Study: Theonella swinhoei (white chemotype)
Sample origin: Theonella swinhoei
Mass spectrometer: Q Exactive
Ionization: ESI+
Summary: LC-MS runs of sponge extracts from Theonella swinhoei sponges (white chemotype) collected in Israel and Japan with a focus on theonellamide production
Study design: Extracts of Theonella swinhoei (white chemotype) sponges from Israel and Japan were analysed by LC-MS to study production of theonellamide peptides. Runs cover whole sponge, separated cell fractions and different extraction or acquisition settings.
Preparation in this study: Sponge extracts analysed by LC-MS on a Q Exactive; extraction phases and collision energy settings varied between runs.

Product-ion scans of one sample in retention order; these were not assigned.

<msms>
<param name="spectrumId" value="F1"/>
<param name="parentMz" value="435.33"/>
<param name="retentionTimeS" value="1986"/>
<masses>91.0546 95.0860 97.1016 98.9846 103.0757 104.0710 109.1015 119.0857 121.1014 123.1170 130.1591 133.0859 149.0232 149.0596 199.1691 227.2003 228.2036 229.2067 241.2156 255.2313 273.1146 291.1251 357.2602</masses>
<heights>0.014 0.023 0.013 0.044 0.025 0.012 0.016 0.013 0.011 0.012 0.103 0.038 0.035 0.030 0.010 1.000 0.165 0.016 0.014 0.014 0.012 0.034 0.027</heights>
</msms>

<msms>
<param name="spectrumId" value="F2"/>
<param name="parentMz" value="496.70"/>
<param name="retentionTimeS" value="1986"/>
<masses>103.0757 104.1074 105.1106 108.0862 109.1015 115.0755 117.0911 121.1013 124.9999 133.0860 135.1167 147.1015 149.1326 157.1225 175.1330 184.0732 185.0768 219.2098 227.2002 228.2036 241.2159 255.2313 256.2350 313.2729 478.3285</masses>
<heights>0.049 0.322 0.019 0.010 0.020 0.038 0.057 0.010 0.030 0.026 0.014 0.010 0.013 0.014 0.023 0.698 0.041 0.010 1.000 0.165 0.032 0.039 0.031 0.022 0.030</heights>
</msms>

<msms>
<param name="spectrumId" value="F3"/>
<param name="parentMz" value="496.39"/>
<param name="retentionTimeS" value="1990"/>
<masses>103.0759 104.1075 105.1107 109.1015 115.0758 117.0913 123.1169 125.0000 133.0859 135.1170 147.1019 149.1327 175.1331 184.0734 185.0768 227.2005 228.2038 229.2053 241.2160 242.2196 255.2321 256.2349 258.1098 313.2739 325.2747 478.3297 479.3311</masses>
<heights>0.046 0.352 0.019 0.021 0.032 0.049 0.013 0.029 0.027 0.011 0.011 0.011 0.021 0.745 0.046 1.000 0.160 0.013 0.074 0.014 0.036 0.037 0.011 0.024 0.015 0.030 0.011</heights>
</msms>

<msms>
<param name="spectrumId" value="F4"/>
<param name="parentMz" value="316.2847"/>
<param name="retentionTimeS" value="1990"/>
<masses>55.0551 57.0707 67.0550 69.0706 70.0659 71.0863 81.0705 83.0862 85.1018 88.0763 89.0603 90.0555 91.0546 93.0704 95.0861 97.1017 106.0867 109.1016 111.1172 119.0858 121.1015 123.1171 133.1013 135.1169 147.1169 149.1326 161.1324 202.1077 246.0293 247.0262 254.2473 255.2314 256.2349 298.2738 299.0616 300.0613</masses>
<heights>0.064 0.339 0.077 0.219 0.112 0.267 0.209 0.205 0.098 0.573 0.040 0.044 0.031 0.045 0.227 0.156 1.000 0.161 0.072 0.044 0.065 0.098 0.056 0.061 0.052 0.041 0.034 0.032 0.037 0.047 0.038 0.188 0.037 0.034 0.115 0.037</heights>
</msms>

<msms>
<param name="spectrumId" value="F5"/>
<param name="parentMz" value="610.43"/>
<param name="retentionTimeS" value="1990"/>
<masses>129.0548 129.0912 133.0861 135.1169 147.0651 149.0233 149.1324 150.0267 157.0859 158.0893 169.0261 175.0965 176.0998 177.0546 178.0580 195.0654 219.2104 227.2004 228.2036 239.0946 255.2316 257.2472 283.2628 285.0091 286.0107 287.2219 299.0612 300.0624 307.2631 309.2035 309.2787 339.2888 355.0692 356.0706 357.0674 418.9949</masses>
<heights>0.122 0.075 0.059 0.021 0.015 0.561 0.020 0.050 1.000 0.086 0.025 0.186 0.022 0.249 0.029 0.053 0.017 0.580 0.064 0.054 0.809 0.016 0.014 0.092 0.020 0.014 0.053 0.016 0.016 0.037 0.014 0.018 0.088 0.029 0.019 0.020</heights>
</msms>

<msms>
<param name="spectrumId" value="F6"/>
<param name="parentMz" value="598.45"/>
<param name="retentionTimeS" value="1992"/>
<masses>87.0446 89.0603 95.0861 99.0809 115.0756 117.0913 133.0860 171.1380 175.1335 227.2007 241.2158 255.2316 256.2350 257.2374 309.2031 310.2068</masses>
<heights>0.033 0.115 0.014 0.010 0.020 0.041 0.063 0.057 0.011 0.019 0.014 1.000 0.180 0.013 0.040 0.037</heights>
</msms>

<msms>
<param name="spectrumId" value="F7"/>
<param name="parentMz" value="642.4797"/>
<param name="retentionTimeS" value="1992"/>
<masses>57.0707 59.0499 67.0550 69.0707 71.0863 73.0654 81.0706 83.0861 85.1019 87.0447 89.0603 90.0636 95.0859 103.0758 109.1016 113.0600 133.0860 157.0861 161.1324 171.1379 172.1409 227.2004 241.2161 242.2196 255.2317 256.2351 257.2385</masses>
<heights>0.031 0.035 0.012 0.015 0.023 0.010 0.024 0.014 0.016 0.031 0.229 0.011 0.025 0.013 0.020 0.021 0.077 0.020 0.010 0.085 0.017 0.024 0.080 0.014 1.000 0.172 0.016</heights>
</msms>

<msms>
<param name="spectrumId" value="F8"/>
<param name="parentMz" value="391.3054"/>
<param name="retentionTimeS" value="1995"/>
<masses>57.0707 59.0500 71.0863 73.0476 81.0704 83.0862 85.1018 89.0602 95.0860 103.0759 109.1015 149.0233 150.0265 225.0428 227.2004 228.2038 229.2062</masses>
<heights>0.048 0.025 0.057 0.016 0.016 0.010 0.016 0.013 0.020 0.024 0.014 0.252 0.024 0.015 1.000 0.165 0.017</heights>
</msms>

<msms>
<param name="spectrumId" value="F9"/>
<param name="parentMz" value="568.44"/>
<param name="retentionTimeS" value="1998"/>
<masses>121.1015 123.1169 133.0859 135.1168 147.1016 149.0235 149.1324 157.0859 157.1220 163.1481 175.1329 177.1122 219.2108 227.2004 228.2038 229.2146 243.2321 255.2316 256.2350 257.2423 264.0653 283.2631 307.2626 313.2722 407.8170 425.8267 426.8277</masses>
<heights>0.018 0.016 0.062 0.023 0.016 0.018 0.019 0.048 0.024 0.011 0.033 0.017 0.014 0.723 0.097 0.011 0.011 1.000 0.183 0.021 0.012 0.017 0.011 0.021 0.011 0.022 0.015</heights>
</msms>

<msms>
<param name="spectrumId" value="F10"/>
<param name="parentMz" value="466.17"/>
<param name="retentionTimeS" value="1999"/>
<masses>97.1017 105.0339 109.1016 113.0600 117.0910 121.1015 123.1172 133.0859 135.1169 149.0234 165.9709 171.1378 177.0555 177.1120 181.9660 183.9813 199.9764 221.9970 227.2004 228.2040 235.0045 248.9484 249.9921 250.9948 253.0155 254.0186 255.2315 256.2348 257.2379 264.0445 265.9617 266.9583 267.9614 268.0022 294.9895 361.0259</masses>
<heights>0.015 0.071 0.020 0.010 0.011 0.013 0.010 0.114 0.012 0.024 0.046 0.064 0.012 0.020 0.018 0.015 0.013 0.011 0.089 0.017 0.011 0.015 0.086 0.014 0.059 0.010 1.000 0.188 0.017 0.012 0.022 0.076 0.011 0.032 0.023 0.023</heights>
</msms>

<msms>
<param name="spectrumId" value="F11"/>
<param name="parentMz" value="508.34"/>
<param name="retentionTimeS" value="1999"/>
<masses>107.0859 108.0857 109.1014 111.1171 115.0756 117.0912 118.0947 121.1014 123.1169 124.9999 125.0962 133.0858 135.0804 135.1168 139.1119 149.0234 149.1321 153.1273 157.1220 163.1481 171.1376 175.1326 184.0732 185.0770 219.2107 227.2003 228.2044 229.2168 233.1742 237.2210 255.2315 257.2463 490.3292</masses>
<heights>0.019 0.020 0.032 0.013 0.113 0.188 0.011 0.026 0.022 0.028 0.014 0.045 0.012 0.030 0.013 0.011 0.028 0.012 0.037 0.017 0.039 0.056 0.465 0.020 0.025 0.102 0.010 0.013 0.012 0.014 1.000 0.012 0.014</heights>
</msms>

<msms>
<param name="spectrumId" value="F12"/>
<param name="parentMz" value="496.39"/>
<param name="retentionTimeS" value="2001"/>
<masses>103.0757 104.1074 105.1107 109.1015 115.0755 117.0913 121.1013 125.0000 133.0860 135.1166 149.0231 149.1325 175.1330 184.0733 185.0768 227.2003 228.2040 241.2157 255.2307 256.2347 258.1104 313.2723 325.2735 478.3299</masses>
<heights>0.038 0.400 0.024 0.020 0.026 0.040 0.014 0.031 0.021 0.014 0.013 0.013 0.013 1.000 0.060 0.728 0.110 0.019 0.046 0.039 0.011 0.023 0.013 0.040</heights>
</msms>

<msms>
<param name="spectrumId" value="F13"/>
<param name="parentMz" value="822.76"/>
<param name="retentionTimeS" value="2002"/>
<masses>175.1332 211.2057 219.2107 225.2212 237.2211 239.2369 255.2314 256.2352 265.2520 285.2420 299.0612 299.2576 307.2628 311.2578 313.2733 314.2766 327.2882 339.2890 521.4567 522.4603 523.4718 524.4753 535.4720 537.4877 547.4721 549.4876 550.4909 551.5026 552.5057 563.5033 564.5058 565.5192 575.5013 577.5180 578.5218 579.5328</masses>
<heights>0.070 0.102 0.208 0.055 0.141 0.272 0.089 0.073 0.096 0.123 0.070 0.091 0.066 0.122 0.497 0.118 0.055 0.057 0.148 0.072 0.389 0.149 0.110 0.199 0.092 0.944 0.444 1.000 0.243 0.176 0.088 0.121 0.055 0.235 0.111 0.078</heights>
</msms>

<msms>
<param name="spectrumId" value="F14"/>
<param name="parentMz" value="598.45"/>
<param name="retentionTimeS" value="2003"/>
<masses>87.0446 89.0603 95.0860 99.0808 109.1015 113.0599 115.0756 117.0914 133.0860 149.0233 171.1378 227.2004 241.2160 255.2316 256.2349 257.2379</masses>
<heights>0.031 0.119 0.017 0.010 0.011 0.011 0.019 0.035 0.058 0.010 0.053 0.021 0.037 1.000 0.197 0.018</heights>
</msms>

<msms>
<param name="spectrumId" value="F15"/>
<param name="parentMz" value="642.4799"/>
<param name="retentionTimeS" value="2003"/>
<masses>57.0706 59.0499 67.0549 69.0706 71.0862 73.0292 81.0706 83.0862 85.1018 87.0447 89.0602 95.0861 109.1011 113.0600 133.0859 149.0235 171.1378 227.2001 255.2315 256.2350 257.2385</masses>
<heights>0.031 0.021 0.011 0.015 0.019 0.014 0.018 0.013 0.012 0.028 0.223 0.028 0.017 0.016 0.074 0.019 0.087 0.020 1.000 0.205 0.015</heights>
</msms>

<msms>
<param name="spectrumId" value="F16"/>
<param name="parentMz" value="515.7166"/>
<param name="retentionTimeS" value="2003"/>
<masses>108.0861 109.1018 113.0604 115.0756 116.0795 117.0912 118.0952 123.1175 125.0006 132.1020 133.0858 144.1750 149.0232 157.1223 158.1261 159.1383 165.0911 169.0265 171.1384 173.1179 175.1329 176.1372 193.1443 228.2322 233.1744 234.1786 251.1860 291.2164 307.2616 309.2288 325.2744 327.2895 367.2713 433.1845 501.0186 513.3619</masses>
<heights>0.215 0.023 0.024 0.601 0.041 1.000 0.065 0.018 0.065 0.175 0.126 0.021 0.076 0.258 0.043 0.053 0.017 0.024 0.018 0.023 0.504 0.060 0.018 0.024 0.184 0.019 0.019 0.020 0.017 0.051 0.024 0.080 0.019 0.020 0.041 0.017</heights>
</msms>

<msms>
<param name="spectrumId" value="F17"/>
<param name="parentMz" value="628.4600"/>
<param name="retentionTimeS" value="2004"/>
<masses>133.0862 149.0233 157.1224 175.1330 177.0546 195.0652 227.2004 228.2038 255.2317 256.2349</masses>
<heights>0.017 1.000 0.010 0.014 0.430 0.087 0.515 0.085 0.056 0.044</heights>
</msms>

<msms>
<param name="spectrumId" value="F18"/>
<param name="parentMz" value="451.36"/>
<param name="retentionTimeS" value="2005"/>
<masses>95.0860 97.1016 103.0757 109.1016 115.0756 117.0912 121.1013 123.1170 133.0859 135.1166 149.0230 227.2003 228.2037 241.2159 255.2315 256.2349</masses>
<heights>0.021 0.011 0.030 0.015 0.013 0.020 0.011 0.012 0.056 0.011 0.018 1.000 0.130 0.048 0.256 0.057</heights>
</msms>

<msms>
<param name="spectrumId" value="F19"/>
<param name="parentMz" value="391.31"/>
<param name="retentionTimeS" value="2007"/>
<masses>89.0602 91.0582 95.0860 103.0757 109.1014 133.0861 149.0233 150.0266 167.0338 167.0547 195.0839 196.0914 223.0634 224.0641 225.0425 226.0426 227.2004 228.2038 251.0467 285.0093 286.0092 287.0064 291.1247 299.0612 300.0620 355.0695 356.0703 357.0673</masses>
<heights>0.028 0.015 0.014 0.011 0.011 0.018 1.000 0.092 0.064 0.020 0.015 0.011 0.042 0.011 0.043 0.012 0.618 0.100 0.010 0.046 0.022 0.014 0.025 0.034 0.016 0.074 0.036 0.032</heights>
</msms>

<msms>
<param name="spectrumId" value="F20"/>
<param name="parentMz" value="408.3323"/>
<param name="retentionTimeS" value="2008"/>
<masses>57.0707 59.0499 69.0706 71.0862 81.0705 85.1016 89.0602 90.0556 95.0861 103.0758 109.1016 133.0860 149.0232 150.0267 167.0553 223.0630 225.0426 227.2003 228.2037 229.2060 241.2159 255.2309 256.2353 299.0609</masses>
<heights>0.040 0.032 0.026 0.038 0.018 0.014 0.041 0.020 0.022 0.028 0.014 0.011 0.118 0.013 0.011 0.018 0.023 1.000 0.167 0.012 0.011 0.022 0.018 0.018</heights>
</msms>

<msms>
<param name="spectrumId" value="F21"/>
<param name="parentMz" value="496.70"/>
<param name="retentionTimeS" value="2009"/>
<masses>103.0757 104.1074 105.1106 109.1015 115.0756 117.0912 121.1014 123.1171 124.9998 133.0859 135.1165 147.1016 149.1326 157.1224 175.1331 184.0733 185.0768 186.0781 199.1690 219.2107 227.2003 228.2037 229.2083 255.2314 256.2352 257.2479 258.1095 313.2733 325.2755 419.2554 425.8238 478.3288 479.3337</masses>
<heights>0.038 0.548 0.029 0.020 0.027 0.038 0.011 0.011 0.041 0.024 0.014 0.010 0.013 0.011 0.017 1.000 0.062 0.012 0.010 0.015 0.861 0.134 0.011 0.037 0.033 0.012 0.015 0.039 0.012 0.012 0.011 0.051 0.018</heights>
</msms>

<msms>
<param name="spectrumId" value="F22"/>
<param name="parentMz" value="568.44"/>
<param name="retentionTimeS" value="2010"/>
<masses>121.1013 123.1169 133.0860 135.1168 139.1119 147.1018 149.0233 149.1324 153.1276 157.1223 163.1481 175.1331 177.1115 219.2107 227.2003 228.2037 229.2182 237.2215 243.2316 255.2315 256.2349 257.2458 313.2726 407.8167 425.8255</masses>
<heights>0.018 0.021 0.049 0.026 0.011 0.014 0.011 0.022 0.014 0.022 0.016 0.032 0.013 0.020 0.506 0.059 0.014 0.013 0.020 1.000 0.195 0.025 0.015 0.013 0.024</heights>
</msms>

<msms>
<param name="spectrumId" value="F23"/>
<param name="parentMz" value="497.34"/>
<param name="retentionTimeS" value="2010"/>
<masses>103.0757 104.1073 105.1105 109.1015 115.0756 117.0911 121.1012 123.1166 124.9998 133.0859 135.1167 139.1117 149.1326 157.1220 175.1327 184.0731 185.0766 186.0780 199.1694 219.2103 227.2002 228.2036 229.2072 255.2314 256.2353 257.2462 258.1096 313.2726 325.2729 327.2882 407.8163 425.8253 478.3277 479.3336 495.8309 497.3463</masses>
<heights>0.045 0.539 0.034 0.023 0.033 0.052 0.013 0.013 0.043 0.032 0.015 0.011 0.015 0.014 0.017 1.000 0.063 0.014 0.011 0.015 0.840 0.136 0.012 0.011 0.011 0.014 0.015 0.034 0.012 0.012 0.011 0.013 0.049 0.017 0.011 0.011</heights>
</msms>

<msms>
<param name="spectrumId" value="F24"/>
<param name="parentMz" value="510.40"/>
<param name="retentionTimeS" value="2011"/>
<masses>108.0859 109.1016 115.0756 117.0913 125.0000 133.0859 135.1168 157.1224 171.1380 175.1330 184.0733 185.0768 227.2004 241.2163 255.2316 256.2349 257.2380</masses>
<heights>0.012 0.015 0.049 0.078 0.011 0.031 0.011 0.016 0.021 0.023 0.261 0.017 0.034 0.010 1.000 0.185 0.017</heights>
</msms>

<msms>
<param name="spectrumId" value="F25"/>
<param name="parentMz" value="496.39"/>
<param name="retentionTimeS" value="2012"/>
<masses>103.0758 104.1074 105.1106 109.1016 115.0755 117.0912 121.1013 123.1169 124.9999 133.0860 135.1167 149.1326 157.1221 175.1324 184.0733 185.0767 199.1689 219.2106 227.2003 228.2036 255.2313 256.2347 258.1099 313.2729 325.2721 419.2556 425.8271 478.3287 479.3302</masses>
<heights>0.034 0.537 0.027 0.017 0.032 0.046 0.013 0.016 0.034 0.023 0.017 0.013 0.013 0.017 1.000 0.058 0.011 0.013 0.722 0.125 0.040 0.041 0.013 0.035 0.012 0.012 0.011 0.050 0.017</heights>
</msms>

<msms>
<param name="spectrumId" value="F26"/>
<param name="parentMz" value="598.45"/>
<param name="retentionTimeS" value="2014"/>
<masses>87.0446 89.0602 95.0860 109.1013 115.0755 117.0912 133.0859 171.1378 227.2006 241.2161 255.2315 256.2348 257.2379</masses>
<heights>0.032 0.109 0.019 0.012 0.019 0.033 0.053 0.056 0.018 0.046 1.000 0.184 0.017</heights>
</msms>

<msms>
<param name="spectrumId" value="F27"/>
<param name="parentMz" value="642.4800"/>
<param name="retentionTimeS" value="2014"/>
<masses>57.0707 59.0499 67.0549 69.0706 71.0864 73.0654 81.0704 83.0862 85.1017 87.0447 89.0603 95.0861 97.1017 101.0600 109.1015 113.0600 121.1015 123.1167 133.0861 135.1170 171.1380 172.1412 227.2002 255.2315 256.2349 257.2369</masses>
<heights>0.027 0.038 0.017 0.019 0.025 0.014 0.029 0.019 0.015 0.024 0.230 0.029 0.014 0.024 0.025 0.024 0.014 0.015 0.073 0.014 0.091 0.012 0.031 1.000 0.193 0.019</heights>
</msms>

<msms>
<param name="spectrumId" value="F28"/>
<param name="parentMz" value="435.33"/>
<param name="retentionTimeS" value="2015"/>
<masses>91.0545 93.0704 95.0860 97.1016 98.9846 103.0758 104.0710 105.0338 107.0857 109.1015 117.0912 119.0858 121.1013 123.1170 125.0000 127.1119 130.1591 133.0860 134.0896 135.0802 135.1169 149.0233 149.0596 199.1691 202.1080 227.2003 228.2037 241.2159 242.2196 255.2311 273.1143 291.1250 292.1276 315.1606 333.1720 357.2603</masses>
<heights>0.019 0.015 0.047 0.024 0.106 0.029 0.024 0.019 0.026 0.041 0.023 0.032 0.024 0.028 0.017 0.023 0.028 0.082 0.017 0.015 0.021 0.070 0.069 0.015 0.015 1.000 0.159 0.122 0.018 0.043 0.045 0.089 0.015 0.017 0.021 0.046</heights>
</msms>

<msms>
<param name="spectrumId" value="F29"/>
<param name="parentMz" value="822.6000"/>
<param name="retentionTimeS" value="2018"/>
<masses>175.1332 184.0734 211.2058 219.2107 233.1742 237.2214 239.2369 255.2317 256.2354 257.2378 265.2519 285.2424 299.0612 299.2581 307.2626 311.2580 313.2734 314.2762 339.2894 521.4543 523.4719 524.4743 535.4729 537.4884 547.4708 548.4748 549.4875 550.4913 551.5033 552.5068 563.5026 565.5212 575.5009 577.5194 578.5193 579.5330</masses>
<heights>0.224 0.210 0.103 0.186 0.062 0.127 0.262 0.344 0.211 0.097 0.102 0.135 0.099 0.098 0.069 0.141 0.519 0.117 0.081 0.137 0.354 0.122 0.115 0.151 0.104 0.065 1.000 0.384 0.910 0.228 0.161 0.127 0.061 0.229 0.106 0.063</heights>
</msms>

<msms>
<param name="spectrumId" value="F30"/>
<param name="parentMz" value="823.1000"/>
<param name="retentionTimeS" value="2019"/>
<masses>175.1330 211.2054 219.2105 233.1747 237.2209 239.2370 255.2316 256.2352 257.2382 265.2527 285.2425 299.0615 299.2574 307.2626 311.2574 313.2733 314.2770 327.2880 521.4557 523.4717 524.4737 535.4745 537.4877 538.4887 547.4697 548.4756 549.4879 550.4917 551.5026 552.5055 563.5024 564.5074 565.5212 577.5189 578.5204 579.5345</masses>
<heights>0.251 0.089 0.155 0.068 0.094 0.216 0.285 0.205 0.087 0.063 0.098 0.091 0.070 0.054 0.091 0.406 0.086 0.051 0.115 0.357 0.115 0.095 0.162 0.052 0.076 0.063 0.678 0.393 1.000 0.202 0.126 0.059 0.148 0.173 0.104 0.089</heights>
</msms>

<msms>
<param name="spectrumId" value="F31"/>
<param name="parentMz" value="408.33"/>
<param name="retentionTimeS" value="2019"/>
<masses>85.1018 87.0446 89.0603 90.0555 95.0861 97.1017 103.0758 104.0712 109.1016 123.1172 133.0860 149.0233 150.0268 167.0344 167.0553 177.1121 223.0637 224.0645 225.0428 227.2004 228.2038 229.2075 241.2159 255.2316 256.2351 299.0613 300.0618 301.0591</masses>
<heights>0.023 0.018 0.157 0.013 0.036 0.012 0.025 0.011 0.027 0.018 0.090 0.123 0.013 0.011 0.021 0.012 0.056 0.017 0.028 1.000 0.167 0.012 0.032 0.170 0.047 0.038 0.014 0.012</heights>
</msms>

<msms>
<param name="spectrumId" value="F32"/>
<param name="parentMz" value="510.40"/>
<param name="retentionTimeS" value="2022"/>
<masses>109.1015 115.0756 117.0913 125.0001 133.0860 135.1169 157.1223 171.1379 175.1328 184.0734 185.0770 227.2007 241.2164 255.2316 256.2350 257.2378</masses>
<heights>0.019 0.040 0.069 0.011 0.030 0.015 0.014 0.024 0.022 0.314 0.023 0.024 0.013 1.000 0.183 0.018</heights>
</msms>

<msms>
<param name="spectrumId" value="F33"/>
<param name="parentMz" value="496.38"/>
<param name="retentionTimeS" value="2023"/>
<masses>103.0756 104.1074 105.1107 115.0755 117.0912 124.9999 184.0733 185.0768 186.0780 227.2003 228.2034 255.2325 256.2351 258.1096 313.2734 419.2562 478.3287 479.3336</masses>
<heights>0.012 0.582 0.035 0.010 0.014 0.028 1.000 0.057 0.010 0.231 0.032 0.014 0.019 0.014 0.031 0.014 0.061 0.019</heights>
</msms>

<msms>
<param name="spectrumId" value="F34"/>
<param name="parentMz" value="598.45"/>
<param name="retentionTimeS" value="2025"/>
<masses>87.0446 89.0603 95.0860 109.1017 115.0757 117.0912 133.0860 171.1379 175.1326 227.2007 255.2316 256.2349 257.2383</masses>
<heights>0.026 0.111 0.017 0.011 0.017 0.030 0.062 0.056 0.010 0.016 1.000 0.186 0.016</heights>
</msms>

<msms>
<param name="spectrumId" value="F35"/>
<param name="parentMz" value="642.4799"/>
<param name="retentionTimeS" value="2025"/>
<masses>57.0707 59.0500 67.0549 69.0707 71.0862 81.0705 83.0860 85.1018 87.0447 89.0603 95.0860 109.1016 113.0599 133.0861 171.1379 172.1412 227.2014 255.2317 256.2351 257.2375</masses>
<heights>0.028 0.019 0.012 0.013 0.021 0.024 0.012 0.012 0.024 0.202 0.026 0.021 0.011 0.060 0.125 0.018 0.011 1.000 0.177 0.014</heights>
</msms>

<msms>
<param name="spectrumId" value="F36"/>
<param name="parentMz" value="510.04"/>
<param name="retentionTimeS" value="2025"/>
<masses>109.1015 115.0756 117.0912 121.1015 123.1170 124.9999 133.0859 135.1168 149.1322 157.1222 163.1477 171.1377 175.1331 184.0733 185.0763 219.2104 227.2004 241.2156 255.2315 256.2349 257.2381 492.3407</masses>
<heights>0.018 0.040 0.059 0.015 0.012 0.013 0.027 0.015 0.013 0.012 0.010 0.025 0.020 0.318 0.018 0.013 0.027 0.012 1.000 0.182 0.014 0.010</heights>
</msms>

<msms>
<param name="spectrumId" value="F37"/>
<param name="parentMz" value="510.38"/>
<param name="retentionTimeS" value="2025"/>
<masses>109.1015 115.0757 117.0912 121.1013 123.1170 124.9998 133.0858 135.1170 149.1323 157.1221 171.1375 175.1329 184.0732 185.0767 227.2003 241.2157 255.2315 256.2348 257.2372</masses>
<heights>0.018 0.043 0.071 0.013 0.014 0.013 0.035 0.012 0.011 0.015 0.021 0.022 0.302 0.022 0.027 0.014 1.000 0.201 0.018</heights>
</msms>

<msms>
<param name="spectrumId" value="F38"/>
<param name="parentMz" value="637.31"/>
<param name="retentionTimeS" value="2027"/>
<masses>133.0861 133.1008 135.1169 147.1167 149.0234 149.1326 157.1223 161.1326 163.1480 169.0260 173.1325 175.1331 177.1126 227.2005 239.0467 255.2316 283.2630 295.1095 299.0618 307.2629 309.2786 337.0234 338.0263 339.2885 358.1957 383.3306 393.0860 394.0896 469.1174 470.1214 525.1802 526.1836 527.1862 581.2427 582.2461 583.2490</masses>
<heights>0.137 0.028 0.053 0.074 0.068 0.045 0.031 0.031 0.031 0.035 0.028 0.050 0.032 0.063 0.061 0.467 0.038 0.031 0.047 0.092 0.043 0.443 0.050 0.037 0.029 0.032 0.446 0.075 0.294 0.069 1.000 0.314 0.050 0.839 0.320 0.058</heights>
</msms>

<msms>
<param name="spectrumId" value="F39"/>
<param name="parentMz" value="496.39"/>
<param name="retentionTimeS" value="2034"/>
<masses>103.0757 104.1074 105.1106 109.1016 115.0756 117.0913 121.1012 123.1170 124.9999 133.0860 135.1166 149.1326 163.1483 175.1327 184.0732 185.0767 191.1795 219.2110 227.2003 228.2038 255.2315 256.2351 257.2477 258.1093 313.2730 325.2733 407.8170 419.2572 425.8257 478.3294 479.3323</masses>
<heights>0.034 0.495 0.028 0.022 0.026 0.041 0.018 0.020 0.041 0.025 0.019 0.015 0.011 0.015 1.000 0.060 0.011 0.017 0.586 0.092 0.047 0.054 0.012 0.012 0.031 0.019 0.012 0.011 0.013 0.048 0.016</heights>
</msms>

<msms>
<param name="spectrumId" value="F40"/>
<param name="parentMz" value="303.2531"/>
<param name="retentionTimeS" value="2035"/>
<masses>55.0550 57.0343 57.0707 67.0550 69.0706 71.0863 72.0896 81.0705 83.0497 83.0861 85.1018 89.0602 95.0860 96.0812 97.1017 101.0601 109.1015 111.0444 111.0803 111.1171 112.0476 113.0600 123.1170 129.0548 129.0911 133.1012 135.1170 137.1324 147.0652 155.0161 157.0859 158.0894 175.0965 227.2002 259.2411 285.2425</masses>
<heights>0.056 0.031 0.509 0.079 0.285 0.528 0.027 0.139 0.064 0.092 0.223 0.038 0.276 0.142 0.077 0.196 0.151 0.818 0.063 0.324 0.047 0.295 0.075 0.259 0.292 0.033 0.028 0.024 0.028 0.026 1.000 0.073 0.069 0.063 0.027 0.027</heights>
</msms>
